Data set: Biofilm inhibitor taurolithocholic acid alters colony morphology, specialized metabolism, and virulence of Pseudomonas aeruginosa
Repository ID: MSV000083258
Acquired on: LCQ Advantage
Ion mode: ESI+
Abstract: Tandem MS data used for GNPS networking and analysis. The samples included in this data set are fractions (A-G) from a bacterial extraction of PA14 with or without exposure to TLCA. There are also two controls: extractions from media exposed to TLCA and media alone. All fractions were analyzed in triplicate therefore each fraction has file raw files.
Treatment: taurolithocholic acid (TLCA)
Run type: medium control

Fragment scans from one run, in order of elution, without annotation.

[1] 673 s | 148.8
59.7 | 12 / 85.8 | 42 / 116.6 | 13 / 121.9 | 24 / 125.8 | 26 / 130.6 | 88 / 148.9 | 999

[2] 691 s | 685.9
284.6 | 61 / 299.5 | 59 / 354.7 | 116 / 355.9 | 145 / 356.9 | 74 / 358.5 | 225 / 359.6 | 199 / 360.5 | 163 / 428.2 | 63 / 428.9 | 701 / 429.8 | 999 / 430.8 | 887 / 445.8 | 82 / 667.6 | 65 / 685.9 | 83

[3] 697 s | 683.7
284.7 | 50 / 354.8 | 113 / 358.3 | 350 / 428.7 | 999

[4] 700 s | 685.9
298.6 | 45 / 354.7 | 81 / 355.8 | 85 / 356.7 | 89 / 358.4 | 229 / 359.7 | 96 / 360.6 | 122 / 428.8 | 704 / 429.8 | 999 / 430.8 | 534 / 445.6 | 55 / 667.7 | 102 / 686.0 | 43

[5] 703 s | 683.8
354.8 | 119 / 358.4 | 552 / 428.2 | 75 / 428.8 | 999 / 488.8 | 43

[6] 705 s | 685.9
284.7 | 64 / 354.8 | 89 / 355.8 | 67 / 356.7 | 75 / 358.3 | 143 / 359.5 | 194 / 360.5 | 144 / 428.8 | 768 / 429.8 | 999 / 430.8 | 665 / 445.7 | 42 / 667.6 | 72

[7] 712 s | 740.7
595.4 | 366 / 614.4 | 230 / 629.0 | 999 / 698.2 | 495 / 723.9 | 451 / 740.9 | 676

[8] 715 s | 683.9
284.6 | 78 / 325.0 | 42 / 354.7 | 96 / 358.4 | 324 / 428.7 | 999 / 683.7 | 134

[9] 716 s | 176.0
132.5 | 50 / 134.8 | 322 / 142.6 | 190 / 145.9 | 203 / 148.7 | 59 / 157.2 | 41 / 158.1 | 245 / 158.8 | 461 / 160.7 | 95 / 161.8 | 291 / 176.0 | 999

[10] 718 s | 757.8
220.6 | 47 / 266.9 | 68 / 280.7 | 55 / 282.5 | 105 / 284.6 | 65 / 298.4 | 999 / 358.3 | 233 / 414.6 | 91 / 428.6 | 202 / 502.6 | 548 / 757.9 | 42

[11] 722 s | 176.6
60.7 | 160 / 88.6 | 999 / 120.7 | 49 / 130.4 | 41 / 158.5 | 382 / 159.5 | 128 / 174.9 | 50 / 176.8 | 501

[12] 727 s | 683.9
298.5 | 44 / 354.7 | 112 / 358.3 | 392 / 428.7 | 999 / 683.7 | 61

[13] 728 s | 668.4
428.6 | 115 / 507.9 | 46 / 605.7 | 584 / 668.0 | 999 / 668.7 | 220

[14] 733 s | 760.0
266.7 | 51 / 268.6 | 84 / 269.7 | 42 / 280.9 | 120 / 282.8 | 133 / 284.6 | 59 / 297.6 | 85 / 298.5 | 999 / 299.6 | 447 / 300.4 | 299 / 354.9 | 99 / 358.4 | 227 / 359.5 | 141 / 360.4 | 117 / 428.7 | 334 / 429.8 | 340 / 430.8 | 180 / 446.8 | 48 / 502.7 | 431 / 503.7 | 676 / 504.7 | 424 / 741.6 | 78

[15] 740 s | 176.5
88.6 | 999 / 146.4 | 66 / 147.9 | 40 / 148.8 | 137 / 157.7 | 97 / 158.6 | 637 / 176.9 | 494

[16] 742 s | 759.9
266.8 | 86 / 280.8 | 91 / 281.8 | 75 / 283.4 | 50 / 298.4 | 999 / 299.6 | 355 / 300.5 | 166 / 355.8 | 59 / 358.5 | 168 / 359.4 | 103 / 360.3 | 49 / 428.8 | 298 / 429.7 | 247 / 430.8 | 106 / 502.8 | 377 / 503.7 | 709 / 504.7 | 160 / 741.5 | 131

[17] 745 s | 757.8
266.6 | 100 / 280.8 | 54 / 282.5 | 76 / 297.8 | 123 / 298.4 | 999 / 344.5 | 112 / 354.7 | 47 / 358.4 | 240 / 428.7 | 414 / 502.5 | 440

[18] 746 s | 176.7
60.6 | 93 / 88.6 | 999 / 148.9 | 42 / 158.6 | 275 / 159.5 | 98 / 176.9 | 232

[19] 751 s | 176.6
60.6 | 50 / 88.0 | 276 / 88.7 | 999 / 134.8 | 45 / 145.2 | 44 / 148.7 | 169 / 158.7 | 740 / 159.9 | 100 / 161.8 | 54 / 176.9 | 772

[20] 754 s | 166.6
97.0 | 22 / 112.8 | 30 / 119.8 | 90 / 120.8 | 146 / 124.5 | 33 / 130.6 | 48 / 138.6 | 94 / 148.0 | 58 / 148.7 | 350 / 149.6 | 32 / 152.7 | 41 / 166.8 | 999

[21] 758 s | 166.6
83.9 | 33 / 103.9 | 18 / 104.8 | 70 / 106.8 | 36 / 119.9 | 135 / 120.8 | 194 / 130.8 | 33 / 135.8 | 25 / 137.9 | 14 / 138.9 | 159 / 148.7 | 308 / 149.6 | 146 / 152.5 | 25 / 166.8 | 999

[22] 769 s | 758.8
266.7 | 44 / 280.8 | 60 / 298.5 | 999 / 299.4 | 97 / 358.4 | 144 / 414.7 | 47 / 428.7 | 320 / 429.7 | 74 / 502.7 | 800 / 503.7 | 106 / 740.6 | 84

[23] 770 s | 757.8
266.7 | 80 / 280.7 | 98 / 282.5 | 147 / 297.8 | 67 / 298.5 | 999 / 312.3 | 63 / 324.8 | 115 / 344.3 | 97 / 354.8 | 185 / 358.3 | 573 / 366.6 | 48 / 414.7 | 104 / 428.7 | 535 / 502.6 | 676

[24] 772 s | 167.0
68.8 | 24 / 84.0 | 13 / 98.1 | 12 / 104.6 | 24 / 106.9 | 38 / 120.8 | 41 / 122.1 | 51 / 123.6 | 16 / 135.9 | 30 / 139.9 | 47 / 148.7 | 284 / 149.6 | 36 / 152.6 | 29 / 166.9 | 999

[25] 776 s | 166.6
81.8 | 23 / 84.7 | 27 / 104.7 | 49 / 119.8 | 110 / 120.7 | 88 / 124.7 | 135 / 130.8 | 27 / 138.8 | 71 / 148.2 | 139 / 148.8 | 522 / 150.0 | 136 / 152.6 | 32 / 166.8 | 999

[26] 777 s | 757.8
264.6 | 51 / 268.8 | 68 / 280.8 | 156 / 282.6 | 120 / 284.5 | 134 / 295.2 | 84 / 297.6 | 310 / 298.4 | 999 / 300.6 | 40 / 342.2 | 82 / 354.6 | 85 / 357.2 | 96 / 358.4 | 449 / 368.8 | 84 / 372.5 | 64 / 428.7 | 652 / 502.8 | 634 / 650.8 | 53

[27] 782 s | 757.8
252.7 | 49 / 266.8 | 109 / 280.8 | 56 / 297.2 | 48 / 298.4 | 999 / 344.8 | 61 / 358.2 | 166 / 414.8 | 69 / 428.7 | 271 / 502.8 | 528 / 685.4 | 41 / 738.8 | 44

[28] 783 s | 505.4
160.9 | 87 / 244.9 | 218 / 280.7 | 175 / 282.0 | 232 / 284.1 | 118 / 298.7 | 104 / 310.1 | 246 / 335.9 | 160 / 375.5 | 229 / 392.7 | 792 / 404.7 | 66 / 408.6 | 448 / 416.3 | 145 / 459.0 | 108 / 476.9 | 96 / 486.2 | 63 / 488.6 | 270 / 496.5 | 156 / 505.2 | 999

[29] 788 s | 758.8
280.9 | 129 / 282.4 | 51 / 284.5 | 42 / 298.4 | 999 / 299.4 | 160 / 358.4 | 121 / 359.4 | 91 / 415.7 | 44 / 428.7 | 380 / 429.8 | 44 / 502.7 | 834 / 503.8 | 162 / 740.6 | 87

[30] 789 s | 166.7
89.7 | 46 / 104.7 | 72 / 106.5 | 25 / 119.8 | 169 / 120.7 | 91 / 123.8 | 40 / 124.5 | 31 / 138.9 | 9 / 148.6 | 213 / 149.5 | 79 / 152.5 | 42 / 164.9 | 33 / 166.8 | 999
